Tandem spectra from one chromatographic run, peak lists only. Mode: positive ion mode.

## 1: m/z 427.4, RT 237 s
129.0 33
149.0 3
185.2 3
251.2 10
269.1 100
287.2 23
299.7 3
336.9 4
384.0 5
387.1 3
392.0 2

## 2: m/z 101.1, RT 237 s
54.8 3
58.0 3
58.9 32
59.9 100
71.1 2
73.0 8
73.9 12
82.9 54
83.9 11

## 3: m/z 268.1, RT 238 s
136.1 25
138.2 5
150.1 4
152.1 2
177.2 9
180.1 5
185.0 2
186.9 3
194.0 4
209.3 2
211.2 9
220.0 4
222.9 100
226.3 6
226.9 96
230.6 8
231.9 5
232.5 6
233.2 20
240.2 3
244.7 8
250.2 12
268.2 5

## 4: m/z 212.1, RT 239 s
100.0 6
106.1 6
120.0 3
130.1 2
135.0 8
150.0 4
153.0 5
155.8 4
162.1 2
166.1 7
167.4 4
168.1 3
169.0 2
170.2 20
171.0 37
174.1 3
176.0 9
185.2 2
194.0 33
195.1 100
203.3 11
212.1 32

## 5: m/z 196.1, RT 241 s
81.0 4
84.0 4
84.9 3
88.9 7
89.9 14
93.1 4
95.1 6
96.0 5
96.8 2
98.0 3
107.0 13
112.2 12
114.1 2
123.0 2
132.9 24
134.1 16
136.9 6
139.2 3
140.2 4
150.0 25
151.1 8
152.1 8
154.0 12
154.9 100
159.1 3
159.9 2
161.0 44
168.0 10
175.0 7
178.1 55
179.0 35
183.7 2
196.2 23

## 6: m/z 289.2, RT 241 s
144.5 10
145.1 8
146.1 10
153.1 10
154.9 6
159.1 9
162.9 20
174.8 2
184.9 4
189.1 6
195.0 75
196.0 13
201.7 7
207.0 12
211.6 14
215.1 5
220.9 34
225.2 7
227.2 2
228.1 18
229.0 38
243.0 13
245.0 8
248.0 100
251.5 6
252.3 13
254.9 14
262.0 14
265.4 15
266.0 2
270.9 69

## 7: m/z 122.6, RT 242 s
56.9 9
58.9 4
60.7 21
69.0 9
74.6 3
78.9 47
80.7 15
88.0 33
90.1 3
94.1 15
95.1 24
101.9 100
103.9 73
105.0 79
105.8 13
111.9 3
113.6 44
122.9 7

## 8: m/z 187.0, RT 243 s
59.0 2
80.9 2
85.1 4
87.9 13
96.9 15
113.1 2
114.8 33
116.0 2
124.9 16
126.1 3
127.1 3
130.1 6
137.0 3
141.1 7
142.8 36
145.1 4
145.9 100
150.9 3
155.1 5
156.2 3
159.1 2
164.0 12
166.6 2
168.2 3
169.1 25
170.0 7
187.1 6

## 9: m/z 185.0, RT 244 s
59.0 4
96.8 3
102.0 5
110.6 3
111.1 2
124.9 2
140.0 5
140.9 35
142.9 4
143.9 100
149.1 3
157.1 5
161.2 2
162.1 4
164.1 5
164.6 3
167.0 43
168.1 16
173.2 2
185.1 3

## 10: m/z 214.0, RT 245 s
83.0 3
88.0 30
94.9 8
98.0 2
109.1 9
110.1 5
122.0 5
131.0 5
141.1 15
156.0 5
157.9 100
161.2 3
163.2 6
167.0 6
167.9 3
169.0 2
171.3 18
172.9 70
175.5 3
177.4 9
178.3 5
186.0 3
190.9 7
195.1 21
196.0 29
197.0 43
214.2 9

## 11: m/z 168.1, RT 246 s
69.1 2
97.0 3
107.9 4
108.9 3
111.0 8
112.0 16
123.1 5
125.9 38
126.9 32
138.0 2
139.9 5
141.0 5
147.0 6
149.9 96
151.0 100
156.6 4
168.1 15

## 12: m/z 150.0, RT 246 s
87.9 3
104.0 2
105.0 2
105.8 8
122.0 2
129.4 100
131.9 42
132.9 14
138.2 32
150.1 9

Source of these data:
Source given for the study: sea water
Mass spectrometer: TSQ Vantage (Thermo Scientific)
Run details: material: surface seawater; setting: coastal bay, surface water; method: reverse phase LC, TSQ Vantage SRM, ESI
Title: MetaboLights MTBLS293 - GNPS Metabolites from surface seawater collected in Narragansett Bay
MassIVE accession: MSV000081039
